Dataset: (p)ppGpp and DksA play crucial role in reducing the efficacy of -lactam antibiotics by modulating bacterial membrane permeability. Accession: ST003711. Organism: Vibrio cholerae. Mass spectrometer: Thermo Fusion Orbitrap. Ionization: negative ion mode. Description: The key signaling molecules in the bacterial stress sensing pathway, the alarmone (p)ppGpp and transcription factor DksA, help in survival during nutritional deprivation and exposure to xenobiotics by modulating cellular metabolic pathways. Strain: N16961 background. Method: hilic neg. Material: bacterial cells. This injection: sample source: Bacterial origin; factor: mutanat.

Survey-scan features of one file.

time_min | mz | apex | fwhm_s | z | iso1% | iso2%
7.05 | 354.8200 | 5.0e3 | 9 | - | - | -
7.08 | 492.8371 | 2.1e4 | 11 | - | - | -
7.08 | 224.1657 | 1.7e4 | 30 | - | - | -
7.08 | 396.8576 | 8.5e3 | 14 | - | - | -
7.08 | 494.8346 | 7.9e3 | 9 | - | - | -
7.11 | 280.8876 | 4.7e4 | 12 | - | - | -
7.11 | 476.8416 | 4.6e4 | 7 | - | - | -
7.11 | 286.8901 | 3.1e4 | 9 | - | - | -
7.11 | 156.9716 | 2.6e4 | 11 | - | - | -
7.11 | 590.8138 | 2.2e4 | 9 | - | - | -
7.11 | 546.8239 | 1.9e4 | 9 | - | - | -
7.11 | 564.7897 | 1.7e4 | 11 | - | - | -
7.11 | 288.8876 | 1.5e4 | 11 | - | - | -
7.11 | 314.8852 | 1.3e4 | 7 | - | - | -
7.11 | 282.8857 | 1.1e4 | 9 | - | - | -
7.11 | 144.9544 | 9.7e3 | 9 | - | - | -
7.11 | 130.9575 | 8.9e3 | 12 | - | - | -
7.11 | 560.8030 | 8.9e3 | 7 | - | - | -
7.11 | 450.8450 | 8.2e3 | 9 | - | - | -
7.11 | 468.8286 | 7.4e3 | 7 | - | - | -
7.14 | 114.9801 | 5.4e4 | 14 | - | - | -
7.14 | 356.9413 | 5.3e4 | 9 | - | - | -
7.14 | 242.9505 | 4.1e4 | 5 | - | - | -
7.14 | 139.9755 | 4.0e4 | 11 | - | - | -
7.14 | 384.8671 | 3.6e4 | 9 | - | - | -
7.14 | 330.8980 | 3.5e4 | 7 | - | - | -
7.14 | 482.8441 | 3.1e4 | 7 | - | - | -
7.14 | 448.8467 | 2.6e4 | 11 | - | - | -
7.14 | 118.9306 | 2.4e4 | 14 | - | - | -
7.14 | 160.9930 | 2.1e4 | 9 | - | - | -
7.14 | 386.8646 | 2.1e4 | 9 | - | - | -
7.14 | 624.8109 | 1.9e4 | 9 | - | - | -
7.14 | 380.8802 | 1.7e4 | 7 | - | - | -
7.14 | 478.8396 | 1.6e4 | 7 | - | - | -
7.14 | 566.7876 | 1.3e4 | 14 | - | - | -
7.14 | 824.7237 | 1.2e4 | 7 | - | - | -
7.14 | 494.8538 | 1.0e4 | 7 | - | - | -
7.14 | 646.7974 | 9.9e3 | 11 | - | - | -
7.14 | 674.7749 | 9.7e3 | 7 | - | - | -
7.14 | 726.7463 | 9.2e3 | 9 | - | - | -
7.14 | 264.9609 | 8.6e3 | 12 | - | - | -
7.14 | 120.9277 | 7.8e3 | 11 | - | - | -
7.14 | 314.9803 | 6.6e3 | 9 | - | - | -
7.14 | 414.8412 | 6.3e3 | 27 | - | - | -
7.17 | 630.9026 | 1.1e4 | 9 | - | - | -
7.20 | 670.8354 | 5.6e4 | 5 | - | - | -
7.20 | 156.4696 | 4.7e4 | 11 | - | - | -
7.26 | 346.9741 | 5.5e4 | 5 | - | - | -
7.26 | 428.9771 | 4.0e4 | 5 | - | - | -
7.26 | 576.9522 | 3.8e4 | 19 | - | - | -
7.29 | 178.9726 | 5.2e4 | 24 | - | - | -
7.29 | 260.9760 | 3.0e4 | 21 | - | - | -
7.29 | 232.9657 | 2.7e4 | 5 | - | - | -
7.32 | 450.9800 | 5.8e4 | 17 | - | - | -
7.32 | 282.9579 | 5.7e4 | 19 | - | - | -
7.32 | 320.9711 | 4.4e4 | 9 | - | - | -
7.32 | 364.9609 | 3.8e4 | 16 | - | - | -
7.32 | 632.9522 | 3.6e4 | 16 | - | - | -
7.32 | 368.9769 | 3.6e4 | 19 | - | - | -
7.32 | 266.9631 | 2.4e4 | 16 | - | - | -
7.32 | 140.9467 | 2.4e4 | 16 | - | - | -
7.32 | 171.0274 | 1.8e4 | 17 | - | - | -
7.32 | 386.9425 | 1.8e4 | 17 | - | - | -
7.32 | 528.9675 | 1.8e4 | 14 | - | - | -
7.32 | 141.0421 | 1.7e4 | 17 | - | - | -
7.32 | 658.9757 | 1.6e4 | 14 | - | - | -
7.32 | 794.9662 | 1.6e4 | 16 | - | - | -
7.35 | 141.1147 | 4.3e4 | 14 | - | - | -
7.35 | 721.9599 | 4.0e4 | 12 | - | - | -
7.35 | 198.9756 | 3.6e4 | 19 | - | - | -
7.35 | 166.9937 | 3.4e4 | 19 | - | - | -
7.35 | 714.9547 | 3.0e4 | 14 | - | - | -
7.35 | 763.4634 | 2.3e4 | 9 | - | - | -
7.35 | 141.0558 | 1.9e4 | 16 | - | - | -
7.35 | 755.9541 | 1.8e4 | 12 | - | - | -
7.35 | 140.9775 | 1.5e4 | 17 | - | - | -
7.35 | 140.9879 | 1.4e4 | 10 | - | - | -
7.35 | 744.4747 | 1.4e4 | 12 | - | - | -
7.35 | 140.9862 | 1.4e4 | 17 | - | - | -
7.37 | 702.9708 | 5.7e4 | 12 | - | - | -
7.37 | 661.9698 | 5.5e4 | 12 | - | - | -
7.37 | 743.9735 | 4.8e4 | 12 | - | - | -
7.37 | 305.0889 | 4.4e4 | 10 | - | - | -
7.37 | 553.9878 | 4.4e4 | 12 | - | - | -
7.37 | 647.9722 | 4.3e4 | 12 | - | - | -
7.37 | 796.9578 | 4.0e4 | 12 | - | - | -
7.37 | 304.9567 | 3.8e4 | 10 | - | - | -
7.37 | 729.9757 | 3.6e4 | 12 | - | - | -
7.37 | 141.0401 | 3.5e4 | 16 | - | - | -
7.37 | 967.9683 | 3.5e4 | 10 | - | - | -
7.37 | 912.9522 | 3.5e4 | 12 | - | - | -
7.37 | 600.9708 | 3.5e4 | 16 | - | - | -
7.37 | 223.0597 | 3.4e4 | 9 | - | - | -
7.37 | 688.9734 | 3.3e4 | 12 | - | - | -
7.37 | 225.1108 | 3.2e4 | 17 | - | - | -
7.37 | 579.9667 | 3.1e4 | 12 | - | - | -
7.37 | 386.9324 | 2.8e4 | 10 | - | - | -
7.37 | 878.9608 | 2.7e4 | 9 | - | - | -
7.37 | 960.9634 | 2.5e4 | 9 | - | - | -
7.37 | 127.0185 | 2.5e4 | 14 | - | - | -
7.37 | 102.9566 | 2.4e4 | 21 | - | - | -
7.37 | 348.9663 | 2.4e4 | 14 | - | - | -
7.37 | 484.9775 | 2.3e4 | 14 | - | - | -
7.37 | 639.9561 | 2.3e4 | 12 | - | - | -
7.37 | 126.9835 | 2.1e4 | 16 | - | - | -
7.37 | 316.9844 | 2.1e4 | 16 | - | - | -
7.37 | 222.9892 | 2.0e4 | 12 | - | - | -
7.37 | 398.9877 | 1.9e4 | 14 | - | - | -
7.37 | 966.9604 | 1.6e4 | 12 | - | - | -
7.37 | 546.9626 | 1.6e4 | 12 | - | - | -
7.37 | 140.0088 | 1.2e4 | 16 | - | - | -
7.37 | 223.0517 | 1.1e4 | 16 | - | - | -
7.40 | 669.4793 | 5.6e4 | 12 | 2 | 56 | -
7.40 | 140.5737 | 5.4e4 | 21 | - | - | -
7.40 | 635.9917 | 5.4e4 | 12 | 2 | 50 | -
7.40 | 282.9758 | 5.4e4 | 16 | - | - | -
7.40 | 687.0074 | 5.0e4 | 12 | - | - | -
7.40 | 802.0152 | 4.9e4 | 9 | - | - | -
7.40 | 784.9747 | 4.7e4 | 10 | - | - | -
7.40 | 194.9886 | 4.6e4 | 17 | - | - | -
7.40 | 751.4822 | 4.4e4 | 9 | - | - | -
7.40 | 567.9857 | 4.3e4 | 10 | - | - | -
7.40 | 854.9988 | 4.1e4 | 10 | - | - | -
7.40 | 141.1162 | 3.8e4 | 14 | - | - | -
7.40 | 620.9683 | 3.7e4 | 12 | - | - | -
7.40 | 691.4925 | 3.7e4 | 10 | - | - | -
7.40 | 577.0098 | 3.6e4 | 14 | - | - | -
7.40 | 825.9766 | 3.5e4 | 9 | - | - | -
7.40 | 884.9573 | 3.4e4 | 14 | - | - | -
7.40 | 545.9728 | 3.3e4 | 12 | - | - | -
7.40 | 947.0324 | 3.2e4 | 7 | - | - | -
7.40 | 682.9739 | 3.0e4 | 14 | - | - | -
7.40 | 802.9537 | 2.9e4 | 16 | - | - | -
7.40 | 764.9772 | 2.9e4 | 9 | - | - | -
7.40 | 907.9797 | 2.9e4 | 9 | - | - | -
7.40 | 222.9781 | 2.8e4 | 9 | - | - | -
7.40 | 512.9873 | 2.8e4 | 10 | - | - | -
7.40 | 610.9881 | 2.8e4 | 7 | - | - | -
7.40 | 304.9741 | 2.7e4 | 14 | - | - | -
7.40 | 144.0243 | 2.6e4 | 10 | - | - | -
7.40 | 82.0032 | 2.6e4 | 16 | - | - | -
7.40 | 304.9645 | 2.6e4 | 9 | - | - | -
7.40 | 140.9140 | 2.5e4 | 17 | - | - | -
7.40 | 587.4761 | 2.3e4 | 9 | - | - | -
7.40 | 703.4730 | 2.2e4 | 9 | - | - | -
7.40 | 915.4892 | 2.2e4 | 7 | - | - | -
7.40 | 691.2086 | 2.1e4 | 12 | - | - | -
7.40 | 140.9793 | 2.1e4 | 14 | - | - | -
7.40 | 386.9435 | 2.0e4 | 12 | - | - | -
7.40 | 140.9836 | 2.0e4 | 14 | - | - | -
7.40 | 143.9912 | 1.9e4 | 35 | - | - | -
7.40 | 140.9747 | 1.7e4 | 17 | - | - | -
7.40 | 303.6102 | 1.7e4 | 12 | - | - | -
7.40 | 662.4722 | 1.7e4 | 10 | - | - | -
7.40 | 512.9723 | 1.7e4 | 12 | - | - | -
7.40 | 385.0086 | 1.5e4 | 12 | - | - | -
7.43 | 686.0179 | 5.5e4 | 7 | - | - | -
7.43 | 944.0080 | 5.3e4 | 7 | - | - | -
7.43 | 780.5033 | 5.0e4 | 7 | 2 | 60 | -
7.43 | 673.0283 | 5.0e4 | 10 | - | - | -
7.43 | 838.0443 | 4.9e4 | 9 | - | - | -
7.43 | 710.4811 | 4.9e4 | 10 | - | - | -
7.43 | 813.9952 | 4.7e4 | 7 | - | - | -
7.43 | 821.5045 | 4.5e4 | 9 | - | - | -
7.43 | 803.9624 | 4.4e4 | 10 | - | - | -
7.43 | 920.0470 | 4.3e4 | 7 | - | - | -
7.43 | 761.0132 | 4.3e4 | 7 | - | - | -
7.43 | 866.9782 | 4.3e4 | 10 | - | - | -
7.43 | 720.0116 | 4.1e4 | 9 | - | - | -
7.43 | 885.9649 | 3.9e4 | 7 | - | - | -
7.43 | 843.0162 | 3.8e4 | 7 | - | - | -
7.43 | 897.5309 | 3.7e4 | 12 | - | - | -
7.43 | 799.9697 | 3.4e4 | 12 | - | - | -
7.43 | 831.0363 | 3.3e4 | 7 | - | - | -
7.43 | 628.4778 | 3.2e4 | 12 | - | - | -
7.43 | 787.9881 | 3.1e4 | 7 | - | - | -
7.43 | 937.0016 | 3.0e4 | 7 | - | - | -
7.43 | 606.9708 | 2.8e4 | 12 | - | - | -
7.43 | 874.4874 | 2.7e4 | 7 | - | - | -
7.43 | 553.0117 | 2.7e4 | 14 | - | - | -
7.43 | 528.9853 | 2.6e4 | 12 | - | - | -
7.43 | 546.9805 | 2.4e4 | 9 | - | - | -
7.43 | 799.0002 | 2.3e4 | 10 | - | - | -
7.43 | 837.9572 | 1.7e4 | 10 | - | - | -
7.43 | 518.9676 | 1.7e4 | 16 | - | - | -
7.43 | 389.0595 | 1.5e4 | 7 | - | - | -
7.46 | 664.9840 | 5.5e4 | 7 | - | - | -
7.46 | 895.0189 | 5.1e4 | 7 | - | - | -
7.46 | 716.9974 | 4.6e4 | 14 | - | - | -
7.46 | 676.9645 | 4.1e4 | 12 | - | - | -
7.46 | 635.9630 | 3.8e4 | 7 | - | - | -
7.46 | 746.9871 | 3.7e4 | 9 | - | - | -
7.46 | 606.9991 | 3.4e4 | 16 | - | - | -
7.46 | 140.9927 | 3.2e4 | 14 | - | - | -
7.46 | 758.9675 | 3.1e4 | 7 | - | - | -
7.46 | 942.9404 | 3.1e4 | 14 | - | - | -
7.46 | 830.9488 | 2.7e4 | 16 | - | - | -
7.46 | 994.9560 | 2.6e4 | 12 | - | - | -
7.46 | 763.9645 | 2.5e4 | 12 | - | - | -
7.46 | 446.9641 | 2.5e4 | 16 | - | - | -
7.46 | 860.9390 | 2.0e4 | 16 | - | - | -
7.46 | 852.9517 | 1.3e4 | 14 | - | - | -
7.49 | 140.9176 | 4.0e4 | 17 | - | - | -
7.49 | 712.9632 | 3.7e4 | 12 | - | - | -
7.49 | 550.9495 | 3.0e4 | 17 | - | - | -
7.49 | 402.9746 | 2.8e4 | 17 | - | - | -
7.49 | 606.9419 | 2.5e4 | 12 | - | - | -
7.49 | 876.9701 | 2.3e4 | 16 | - | - | -
7.49 | 84.9905 | 2.2e4 | 23 | - | - | -
7.49 | 264.9709 | 1.4e4 | 7 | - | - | -
7.52 | 466.9541 | 2.1e4 | 9 | - | - | -
7.52 | 548.9571 | 1.9e4 | 9 | - | - | -
7.52 | 322.9682 | 7.9e3 | 11 | - | - | -
7.55 | 344.9584 | 5.0e4 | 11 | - | - | -
7.55 | 204.9707 | 2.7e4 | 7 | - | - | -
7.55 | 384.9510 | 1.8e4 | 7 | - | - | -
7.55 | 238.9682 | 1.7e4 | 16 | - | - | -
7.55 | 222.9369 | 1.3e4 | 11 | - | - | -
7.55 | 450.9229 | 1.0e4 | 7 | - | - | -
7.55 | 548.8997 | 8.6e3 | 9 | - | - | -
7.55 | 171.8742 | 7.7e3 | 69 | - | - | -
7.55 | 646.9346 | 7.1e3 | 9 | - | - | -
7.58 | 217.0031 | 4.3e4 | 9 | - | - | -
7.58 | 220.9447 | 2.8e4 | 16 | - | - | -
7.58 | 116.9284 | 1.9e4 | 147 | - | - | -
7.58 | 302.9478 | 1.9e4 | 11 | - | - | -
7.58 | 118.9516 | 1.5e4 | 18 | - | - | -
7.58 | 100.9854 | 1.3e4 | 14 | - | - | -
7.58 | 74.9617 | 1.2e4 | 25 | - | - | -
7.58 | 482.9281 | 1.2e4 | 11 | - | - | -
7.58 | 402.9171 | 1.0e4 | 16 | - | - | -
7.58 | 418.9483 | 1.0e4 | 9 | - | - | -
7.58 | 566.9233 | 9.7e3 | 11 | - | - | -
7.58 | 304.9400 | 9.5e3 | 7 | - | - | -
7.58 | 582.8971 | 8.4e3 | 12 | - | - | -
7.58 | 360.9064 | 7.0e3 | 7 | - | - | -
7.58 | 630.9030 | 6.2e3 | 11 | - | - | -
7.58 | 524.8552 | 5.5e3 | 9 | - | - | -
7.58 | 540.9698 | 5.1e3 | 11 | - | - | -
7.58 | 156.9649 | 4.9e3 | 16 | - | - | -
7.58 | 278.9034 | 4.6e3 | 11 | - | - | -
7.61 | 524.9386 | 1.8e4 | 14 | - | - | -
7.61 | 320.9140 | 1.5e4 | 16 | - | - | -
7.61 | 418.8909 | 1.2e4 | 21 | - | - | -
7.61 | 540.9126 | 1.2e4 | 27 | - | - | -
7.61 | 500.8938 | 1.1e4 | 19 | - | - | -
7.61 | 484.9197 | 1.0e4 | 11 | - | - | -
7.61 | 564.9310 | 9.3e3 | 12 | - | - | -
7.61 | 240.9079 | 7.7e3 | 25 | - | - | -
7.61 | 458.8835 | 7.6e3 | 18 | - | - | -
7.61 | 375.2485 | 7.1e3 | 76 | - | - | -
7.61 | 580.9049 | 6.6e3 | 11 | - | - | -
7.61 | 466.8966 | 6.2e3 | 7 | - | - | -
7.61 | 442.9093 | 5.8e3 | 7 | - | - | -
7.61 | 322.9112 | 5.2e3 | 16 | - | - | -
7.61 | 662.9083 | 4.7e3 | 14 | - | - | -
7.64 | 143.0216 | 3.8e4 | 7 | - | - | -
7.64 | 134.0471 | 3.5e4 | 14 | - | - | -
7.64 | 238.9108 | 2.4e4 | 32 | - | - | -
7.64 | 442.9354 | 1.8e4 | 18 | - | - | -
7.64 | 400.9249 | 1.4e4 | 14 | - | - | -
7.64 | 458.9668 | 1.3e4 | 18 | - | - | -
7.64 | 622.9158 | 9.0e3 | 14 | - | - | -
7.64 | 376.8804 | 7.1e3 | 30 | - | - | -
7.64 | 146.9658 | 6.3e3 | 39 | - | - | -
7.64 | 680.8751 | 6.3e3 | 7 | - | - | -
7.64 | 380.9349 | 6.3e3 | 11 | - | - | -
7.64 | 394.9042 | 5.6e3 | 11 | - | - | -
7.64 | 380.8894 | 4.9e3 | 16 | - | - | -
7.64 | 638.8070 | 4.7e3 | 16 | - | - | -
7.64 | 564.8735 | 4.7e3 | 19 | - | - | -
7.64 | 362.9115 | 4.6e3 | 11 | - | - | -
7.67 | 376.9637 | 1.9e4 | 28 | - | - | -
7.67 | 146.0457 | 1.6e4 | 64 | - | - | -
7.67 | 336.9453 | 1.4e4 | 21 | - | - | -
7.67 | 254.9421 | 1.0e4 | 32 | - | - | -
7.67 | 119.9468 | 9.7e3 | 41 | - | - | -
7.67 | 498.9021 | 7.8e3 | 23 | - | - | -
7.67 | 128.9594 | 6.9e3 | 53 | - | - | -
7.67 | 302.8905 | 6.8e3 | 41 | - | - | -
7.67 | 159.9922 | 6.5e3 | 76 | - | - | -
7.67 | 540.8867 | 6.5e3 | 14 | - | - | -
7.67 | 420.8886 | 6.4e3 | 16 | - | - | -
7.67 | 135.0310 | 6.0e3 | 18 | - | - | -
7.67 | 384.8936 | 5.8e3 | 23 | - | - | -
7.67 | 196.9001 | 5.7e3 | 23 | - | - | -
7.67 | 662.8509 | 5.4e3 | 19 | - | - | -
7.67 | 230.8976 | 5.2e3 | 30 | - | - | -
7.67 | 638.8641 | 4.9e3 | 11 | - | - | -
7.67 | 143.9784 | 4.9e3 | 37 | - | - | -
7.67 | 654.8378 | 4.7e3 | 11 | - | - | -
7.70 | 417.3224 | 4.2e4 | 292 | - | - | -
7.70 | 360.9324 | 2.9e4 | 35 | - | - | -
7.70 | 236.9186 | 2.4e4 | 110 | - | - | -
7.70 | 154.0621 | 2.0e4 | 78 | - | - | -
7.70 | 336.8880 | 1.9e4 | 39 | - | - | -
7.70 | 318.9218 | 1.8e4 | 27 | - | - | -
7.70 | 458.9096 | 1.3e4 | 32 | - | - | -
7.70 | 598.8711 | 9.0e3 | 14 | - | - | -
7.70 | 434.9224 | 8.9e3 | 21 | - | - | -
7.70 | 298.9318 | 8.3e3 | 25 | - | - | -
7.70 | 338.8853 | 6.8e3 | 46 | - | - | -
7.70 | 312.9008 | 5.5e3 | 21 | - | - | -
7.70 | 346.9283 | 4.9e3 | 122 | - | - | -
7.70 | 332.0591 | 4.8e3 | 14 | - | - | -
7.70 | 132.0566 | 4.7e3 | 64 | - | - | -
7.70 | 478.9120 | 4.6e3 | 18 | - | - | -
7.73 | 134.0471 | 4.4e4 | 90 | - | - | -
7.73 | 396.9088 | 7.3e3 | 34 | - | - | -
7.73 | 474.8573 | 6.6e3 | 28 | - | - | -
7.73 | 274.8874 | 6.1e3 | 35 | - | - | -
7.73 | 354.9166 | 5.9e3 | 60 | - | - | -
7.73 | 596.8792 | 5.4e3 | 39 | - | - | -
7.73 | 592.7979 | 4.8e3 | 14 | - | - | -
7.73 | 247.0491 | 4.7e3 | 28 | - | - | -
7.73 | 580.8477 | 4.7e3 | 25 | - | - | -
7.76 | 278.9293 | 4.6e4 | 147 | - | - | -
7.76 | 352.9192 | 1.9e4 | 44 | - | - | -
7.76 | 516.8678 | 1.0e4 | 28 | - | - | -
7.76 | 556.8865 | 8.8e3 | 50 | - | - | -
7.76 | 294.8773 | 8.7e3 | 39 | - | - | -
7.76 | 328.8748 | 6.8e3 | 43 | - | - | -
7.76 | 638.8897 | 6.6e3 | 37 | - | - | -
7.76 | 191.1077 | 6.3e3 | 198 | - | - | -
7.76 | 532.8995 | 5.7e3 | 14 | - | - | -
7.76 | 572.8345 | 5.5e3 | 37 | - | - | -
7.76 | 452.8937 | 5.0e3 | 27 | - | - | -
7.79 | 338.9889 | 4.4e4 | 92 | - | - | -
7.79 | 259.0226 | 3.1e4 | 97 | - | - | -
7.79 | 78.9589 | 1.5e4 | 89 | - | - | -
7.79 | 614.8453 | 8.6e3 | 35 | - | - | -
7.79 | 450.8963 | 8.3e3 | 51 | - | - | -
7.79 | 229.0120 | 7.9e3 | 41 | - | - | -
7.79 | 232.8374 | 7.9e3 | 78 | - | - | -
7.79 | 392.8544 | 7.5e3 | 44 | - | - | -
7.79 | 220.8873 | 7.2e3 | 51 | - | - | -
7.79 | 134.8648 | 7.0e3 | 129 | - | - | -
7.79 | 147.0297 | 5.6e3 | 124 | - | - | -
7.79 | 314.8408 | 5.3e3 | 28 | - | - | -
7.79 | 264.9137 | 5.1e3 | 87 | - | - | -
7.79 | 494.8206 | 5.0e3 | 23 | - | - | -
7.82 | 416.8988 | 9.8e3 | 46 | - | - | -
7.82 | 180.8399 | 8.1e3 | 25 | - | - | -
7.82 | 318.8644 | 7.7e3 | 83 | - | - | -
7.82 | 312.8435 | 6.9e3 | 39 | - | - | -
7.82 | 272.9135 | 5.7e3 | 266 | - | - | -
7.84 | 294.9605 | 2.0e4 | 133 | - | - | -
7.84 | 115.0035 | 1.2e4 | 138 | - | - | -
7.84 | 534.8394 | 7.0e3 | 66 | - | - | -
7.84 | 336.8937 | 6.0e3 | 99 | - | - | -
7.84 | 510.7947 | 5.5e3 | 19 | - | - | -
7.84 | 590.8019 | 5.3e3 | 44 | - | - | -
7.84 | 518.8654 | 4.7e3 | 28 | - | - | -
7.87 | 334.8958 | 1.8e4 | 66 | - | - | -
7.87 | 310.8513 | 1.1e4 | 255 | - | - | -
7.87 | 280.9274 | 7.4e3 | 64 | - | - | -
7.87 | 280.9086 | 5.7e3 | 43 | - | - | -
7.87 | 162.9398 | 5.6e3 | 48 | - | - | -
7.87 | 654.7806 | 4.9e3 | 43 | - | - | -
7.87 | 548.8734 | 4.8e3 | 21 | - | - | -
7.87 | 394.9298 | 4.6e3 | 12 | - | - | -
7.90 | 118.9694 | 4.1e4 | 73 | - | - | -
7.90 | 92.9278 | 3.6e4 | 142 | - | - | -
7.90 | 254.8848 | 2.7e4 | 349 | - | - | -
7.90 | 94.9249 | 2.1e4 | 126 | - | - | -
7.90 | 434.8647 | 1.2e4 | 50 | - | - | -
7.90 | 270.9161 | 1.2e4 | 441 | - | - | -
7.90 | 135.0310 | 8.0e3 | 16 | - | - | -
7.90 | 214.8663 | 6.5e3 | 48 | - | - | -
7.90 | 436.8624 | 6.4e3 | 50 | - | - | -
7.90 | 326.1878 | 5.3e3 | 101 | - | - | -
7.90 | 606.7758 | 4.9e3 | 60 | - | - | -
7.93 | 98.9667 | 4.8e4 | 27 | - | - | -
7.93 | 452.8364 | 8.4e3 | 66 | - | - | -
7.93 | 330.8720 | 5.5e3 | 21 | - | - | -
7.93 | 592.8632 | 5.3e3 | 34 | - | - | -
7.93 | 470.8414 | 5.3e3 | 50 | - | - | -
7.93 | 556.8031 | 4.6e3 | 37 | - | - | -
7.96 | 410.8202 | 6.0e3 | 43 | - | - | -
7.96 | 276.9499 | 4.8e3 | 41 | - | - | -
7.96 | 498.8445 | 4.7e3 | 30 | - | - | -
7.99 | 176.8433 | 1.5e4 | 261 | - | - | -
7.99 | 314.9058 | 9.8e3 | 76 | - | - | -
7.99 | 412.8178 | 6.3e3 | 76 | - | - | -
7.99 | 96.9219 | 4.8e3 | 34 | - | - | -
7.99 | 368.8099 | 4.6e3 | 18 | - | - | -
8.02 | 418.3258 | 1.1e4 | 147 | - | - | -
8.02 | 400.8674 | 9.6e3 | 46 | - | - | -
8.02 | 372.8645 | 7.9e3 | 46 | - | - | -
8.02 | 420.2506 | 6.1e3 | 39 | - | - | -
8.02 | 134.0175 | 5.1e3 | 73 | - | - | -
8.02 | 474.7999 | 5.1e3 | 66 | - | - | -
8.02 | 242.9855 | 4.7e3 | 27 | - | - | -
8.02 | 136.0515 | 4.6e3 | 12 | - | - | -
8.05 | 375.2754 | 9.4e3 | 105 | - | - | -
8.05 | 164.0352 | 5.2e3 | 37 | - | - | -
8.08 | 134.8945 | 3.8e4 | 485 | - | - | -
8.08 | 532.8418 | 1.1e4 | 73 | - | - | -
8.08 | 387.2755 | 7.5e3 | 64 | - | - | -
8.08 | 490.8315 | 6.9e3 | 51 | - | - | -
